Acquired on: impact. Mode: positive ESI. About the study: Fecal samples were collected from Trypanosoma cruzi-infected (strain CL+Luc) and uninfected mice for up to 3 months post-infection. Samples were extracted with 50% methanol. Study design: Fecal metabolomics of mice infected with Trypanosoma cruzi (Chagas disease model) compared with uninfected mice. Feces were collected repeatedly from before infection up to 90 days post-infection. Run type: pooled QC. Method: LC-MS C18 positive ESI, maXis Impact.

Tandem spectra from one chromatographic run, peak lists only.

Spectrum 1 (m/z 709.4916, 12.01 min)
(117.096,27.3)
(186.127,19.4)
(226.954,31.5)
(371.242,22.9)
(380.249,27.1)
(389.247,30.1)
(402.265,17.5)
(409.272,46.4)
(417.268,26.5)
(438.290,25.8)
(439.288,20.6)
(447.293,29.9)
(473.980,17.9)
(525.350,23.5)
(533.361,20.3)
(554.376,24.4)
(570.381,24.1)
(583.396,29.4)
(585.400,16.8)
(641.435,17.5)
(641.931,26.3)
(670.464,20.6)
(671.954,17.9)
(688.721,20.4)
(688.971,38.7)
(689.216,28.2)
(705.795,21.8)
(706.125,27.1)
(706.237,23.5)
(706.492,42.1)
(706.729,18.2)
(706.823,33.9)
(707.463,33.3)
(709.487,100.0)

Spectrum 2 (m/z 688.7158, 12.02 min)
(99.087,9.6)
(117.095,5.5)
(157.122,4.0)
(226.953,5.6)
(424.268,4.9)
(425.268,4.5)
(431.284,4.9)
(439.281,8.0)
(461.308,4.7)
(467.315,6.9)
(468.299,5.1)
(489.317,4.2)
(525.353,8.0)
(525.855,4.3)
(547.362,6.9)
(562.363,4.0)
(570.371,4.2)
(603.396,4.0)
(606.397,3.9)
(628.423,3.9)
(649.931,4.4)
(657.436,4.8)
(673.958,4.0)
(674.216,7.5)
(679.467,4.0)
(685.215,12.8)
(685.462,10.7)
(685.715,11.4)
(686.118,5.9)
(686.393,5.1)
(686.457,14.0)
(686.797,7.9)
(687.155,6.3)
(688.717,100.0)

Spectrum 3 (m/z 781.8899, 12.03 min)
(115.078,25.6)
(117.094,45.6)
(157.126,25.8)
(175.135,47.2)
(186.126,32.3)
(226.953,35.2)
(233.175,27.3)
(313.201,26.1)
(331.214,35.5)
(371.238,25.6)
(380.248,61.0)
(389.253,42.0)
(409.266,88.5)
(409.772,51.8)
(438.290,52.3)
(438.789,49.6)
(447.294,68.9)
(467.313,64.9)
(467.813,47.0)
(468.313,36.7)
(496.331,100.0)
(496.841,50.6)
(505.338,57.8)
(525.352,60.2)
(525.848,31.8)
(554.376,62.2)
(554.874,35.5)
(563.374,30.8)
(583.393,31.8)
(583.899,31.6)
(612.417,58.0)
(612.919,36.7)
(641.430,26.1)
(679.461,51.6)
(737.505,75.5)
(738.506,41.0)

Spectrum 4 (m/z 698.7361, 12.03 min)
(81.037,22.0)
(158.967,45.4)
(175.136,19.5)
(186.122,18.5)
(226.955,100.0)
(233.178,18.1)
(402.262,15.7)
(409.276,30.1)
(417.270,25.9)
(424.274,18.0)
(431.278,27.8)
(438.285,20.8)
(447.295,25.4)
(533.352,15.7)
(541.360,14.8)
(554.376,22.4)
(563.368,16.7)
(591.898,16.2)
(606.413,16.2)
(621.414,23.8)
(641.927,17.1)
(642.427,19.5)
(678.208,28.7)
(678.464,16.6)
(680.470,15.7)
(680.710,27.1)
(680.957,19.2)
(681.224,18.8)
(695.233,21.3)
(695.481,62.3)
(695.732,27.1)
(695.976,21.8)
(696.466,21.8)
(696.719,19.2)

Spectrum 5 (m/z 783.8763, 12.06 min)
(99.086,2.6)
(117.095,5.8)
(157.107,2.3)
(157.128,1.9)
(175.135,2.7)
(186.127,3.6)
(215.148,2.9)
(233.178,2.5)
(244.171,1.9)
(371.242,2.0)
(380.248,3.2)
(389.253,4.3)
(409.270,6.9)
(409.772,2.8)
(429.288,2.5)
(438.291,6.4)
(438.791,3.8)
(447.289,5.8)
(467.310,7.4)
(467.811,4.4)
(496.332,6.8)
(496.833,4.8)
(505.333,2.4)
(525.354,8.1)
(525.856,2.9)
(554.374,4.1)
(554.875,3.4)
(563.378,4.9)
(583.394,4.3)
(583.900,2.0)
(612.413,3.0)
(621.419,4.7)
(670.458,2.7)
(679.458,3.4)
(737.498,3.9)
(783.876,100.0)

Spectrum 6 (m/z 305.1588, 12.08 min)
(91.057,11.0)
(212.242,5.5)
(303.141,15.7)
(305.159,100.0)

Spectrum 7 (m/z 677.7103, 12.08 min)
(158.968,6.8)
(175.137,5.5)
(374.233,6.1)
(380.243,10.3)
(389.249,8.5)
(409.270,8.8)
(438.287,12.2)
(467.312,16.1)
(467.809,7.1)
(496.334,9.6)
(525.351,9.4)
(525.851,6.9)
(554.372,11.8)
(554.872,5.7)
(563.374,5.6)
(583.393,9.4)
(583.901,7.7)
(584.392,6.1)
(612.406,7.2)
(613.412,7.2)
(641.446,6.4)
(662.960,7.0)
(663.197,7.4)
(670.954,6.3)
(674.206,23.7)
(674.453,16.2)
(674.712,11.3)
(675.452,8.8)
(675.967,7.1)
(677.711,100.0)

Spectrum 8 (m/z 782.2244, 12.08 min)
(87.048,28.2)
(99.083,25.7)
(115.080,39.2)
(117.094,64.1)
(157.107,31.4)
(175.134,52.8)
(186.127,31.4)
(215.148,30.9)
(244.167,22.3)
(313.200,37.1)
(351.232,28.6)
(371.240,34.6)
(380.249,68.8)
(389.251,34.7)
(409.270,73.9)
(409.768,46.4)
(438.290,48.1)
(438.791,31.4)
(447.294,68.6)
(467.313,100.0)
(467.813,47.0)
(468.323,22.0)
(496.334,89.6)
(496.834,31.8)
(525.352,66.2)
(525.851,44.6)
(554.379,67.5)
(554.880,36.7)
(563.377,46.8)
(583.399,39.6)
(583.894,40.1)
(612.416,44.8)
(621.417,39.6)
(679.464,26.1)
(680.464,23.6)
(737.502,50.4)

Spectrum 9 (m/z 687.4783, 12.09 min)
(115.079,61.1)
(158.969,64.2)
(172.111,46.1)
(216.921,51.3)
(226.954,57.0)
(389.252,51.3)
(409.270,67.9)
(410.256,53.3)
(424.274,45.6)
(438.796,58.0)
(446.289,55.9)
(463.285,57.0)
(467.313,70.4)
(475.316,73.5)
(488.319,70.4)
(496.336,52.8)
(526.362,55.4)
(540.346,69.4)
(541.347,48.2)
(547.870,48.2)
(554.368,71.5)
(555.366,54.9)
(583.405,64.8)
(621.414,45.6)
(628.415,47.6)
(666.952,67.4)
(679.459,52.3)
(684.714,53.3)
(684.973,100.0)
(685.217,69.4)
(685.459,96.9)

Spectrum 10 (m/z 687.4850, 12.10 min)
(117.096,83.1)
(158.968,58.9)
(216.925,72.4)
(226.952,91.3)
(380.253,49.7)
(389.250,61.8)
(395.252,56.5)
(438.288,67.6)
(460.302,64.7)
(463.289,54.1)
(475.307,63.3)
(489.327,48.3)
(496.329,69.1)
(497.325,57.5)
(525.360,49.7)
(525.855,51.7)
(540.859,61.8)
(555.372,58.5)
(570.364,48.3)
(583.396,94.2)
(598.894,49.3)
(599.393,61.4)
(612.413,83.6)
(612.925,48.3)
(641.437,56.5)
(657.434,68.1)
(679.464,50.7)
(684.966,100.0)
(685.219,98.5)
(685.463,68.6)

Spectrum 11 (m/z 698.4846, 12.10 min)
(90.980,16.4)
(115.080,19.8)
(117.094,18.1)
(157.107,17.8)
(157.122,22.0)
(158.967,38.6)
(175.137,20.8)
(186.129,20.7)
(226.953,100.0)
(388.239,16.0)
(409.262,19.3)
(447.281,21.9)
(467.317,18.6)
(496.337,32.7)
(504.331,15.5)
(525.349,20.1)
(525.855,19.2)
(533.351,15.4)
(533.852,17.2)
(554.380,21.1)
(554.884,16.4)
(563.369,14.6)
(612.413,25.7)
(620.417,17.8)
(621.410,20.8)
(677.952,41.5)
(680.459,17.3)
(680.715,17.2)
(680.957,19.0)
(681.229,16.7)
(694.982,25.0)
(695.224,26.2)
(695.470,45.5)
(695.736,15.4)
(695.970,15.1)
(696.466,14.5)

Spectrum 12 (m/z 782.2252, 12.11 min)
(87.048,24.6)
(117.094,63.9)
(175.137,52.7)
(186.128,52.7)
(233.179,24.9)
(313.206,25.2)
(351.224,27.1)
(371.241,26.8)
(380.246,51.6)
(389.249,52.9)
(409.268,68.2)
(409.771,29.5)
(429.280,29.1)
(438.289,97.9)
(438.793,44.1)
(447.295,66.1)
(467.308,100.0)
(467.816,39.4)
(495.321,26.8)
(496.332,75.6)
(496.829,62.7)
(497.341,26.6)
(505.334,62.2)
(506.341,25.2)
(525.349,60.2)
(525.852,43.3)
(554.375,72.8)
(554.877,32.8)
(563.374,42.8)
(583.397,33.1)
(612.424,28.2)
(621.419,33.8)
(679.464,65.2)
(680.469,38.0)
(737.506,66.5)
(738.515,24.5)

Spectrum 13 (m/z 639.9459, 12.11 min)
(87.050,83.5)
(176.068,50.6)
(226.955,78.6)
(388.245,46.1)
(417.767,43.4)
(438.285,62.6)
(438.784,50.6)
(447.291,53.3)
(555.367,42.9)
(636.937,100.0)
(637.179,89.0)
(637.415,87.3)
(637.688,99.4)
(637.941,47.8)

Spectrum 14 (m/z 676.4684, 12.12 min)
(117.093,26.6)
(175.138,51.5)
(226.953,24.7)
(380.249,30.8)
(409.269,46.9)
(409.771,23.8)
(438.292,62.5)
(438.792,27.6)
(447.294,36.3)
(467.311,23.6)
(474.319,23.4)
(496.330,39.9)
(496.829,24.0)
(505.338,46.9)
(525.352,44.9)
(554.378,76.0)
(554.868,39.6)
(563.372,45.6)
(583.395,54.2)
(583.896,35.4)
(612.413,47.9)
(612.918,30.0)
(613.415,23.4)
(621.422,28.5)
(641.425,31.6)
(662.955,23.6)
(670.455,23.4)
(673.464,50.4)
(673.709,60.3)
(673.962,100.0)
(674.205,66.2)
(674.457,66.9)
(674.714,43.3)

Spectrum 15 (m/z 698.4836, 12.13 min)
(87.049,21.9)
(115.080,19.9)
(117.093,32.1)
(157.126,23.3)
(158.967,47.9)
(175.135,31.6)
(186.128,19.4)
(226.954,100.0)
(313.202,17.3)
(366.225,16.8)
(380.247,22.7)
(389.254,23.4)
(402.274,19.2)
(409.269,20.5)
(438.291,22.2)
(439.289,22.1)
(447.289,25.6)
(496.325,24.8)
(496.832,22.6)
(505.325,38.4)
(525.353,26.3)
(554.375,22.6)
(554.885,18.2)
(563.374,23.8)
(612.412,37.5)
(621.410,20.0)
(677.968,26.1)
(680.460,18.7)
(680.714,22.6)
(680.974,27.5)
(681.220,18.2)
(694.980,24.4)
(695.231,23.3)
(695.476,55.5)
(695.735,34.5)
(695.809,18.2)

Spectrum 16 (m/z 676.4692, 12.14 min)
(117.097,85.3)
(157.104,38.5)
(313.199,43.8)
(371.245,35.3)
(380.246,32.3)
(389.254,42.8)
(402.266,40.6)
(409.272,72.4)
(431.288,37.1)
(438.287,59.7)
(438.794,48.5)
(447.289,39.8)
(467.309,46.0)
(467.816,46.3)
(489.321,33.3)
(496.335,63.7)
(496.833,67.4)
(525.359,100.0)
(547.365,38.1)
(554.369,65.4)
(554.879,34.3)
(583.396,45.0)
(583.895,41.6)
(612.414,49.5)
(612.910,33.1)
(641.444,43.3)
(641.942,43.3)
(673.454,50.7)
(673.706,64.9)
(673.957,96.3)
(674.215,87.8)
(674.457,56.7)
(674.708,48.3)

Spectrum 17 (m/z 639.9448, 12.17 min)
(87.048,94.4)
(99.083,75.7)
(226.956,72.9)
(409.257,71.9)
(431.286,71.0)
(496.327,75.7)
(496.829,83.2)
(525.355,100.0)
(525.849,71.0)
(554.374,89.7)
(562.366,71.9)
(583.400,72.9)
(591.382,79.4)
(613.401,71.0)
(617.402,71.0)
(637.400,93.4)
(637.760,100.0)

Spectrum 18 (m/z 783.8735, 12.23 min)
(99.084,3.1)
(115.079,3.2)
(117.093,7.0)
(157.125,3.2)
(175.135,4.1)
(186.127,4.4)
(233.176,3.4)
(273.188,3.2)
(313.198,3.6)
(380.247,3.9)
(389.250,6.0)
(409.268,7.5)
(409.768,4.0)
(438.287,8.0)
(438.793,4.8)
(447.290,6.5)
(467.310,11.7)
(467.810,4.3)
(496.330,9.9)
(496.836,3.4)
(505.332,4.9)
(525.351,8.1)
(525.851,3.2)
(554.371,7.4)
(554.877,4.3)
(563.379,4.1)
(583.395,4.3)
(583.895,3.6)
(612.413,3.1)
(612.911,3.2)
(621.417,5.7)
(679.462,5.3)
(680.460,3.3)
(737.506,5.5)
(738.504,3.4)
(783.873,100.0)

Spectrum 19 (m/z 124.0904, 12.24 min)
(64.933,3.3)
(83.066,32.7)
(107.063,9.1)
(121.090,10.5)
(122.099,20.5)
(124.090,100.0)

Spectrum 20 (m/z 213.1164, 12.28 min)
(146.091,6.8)
(173.096,17.8)
(198.089,3.5)
(213.116,100.0)
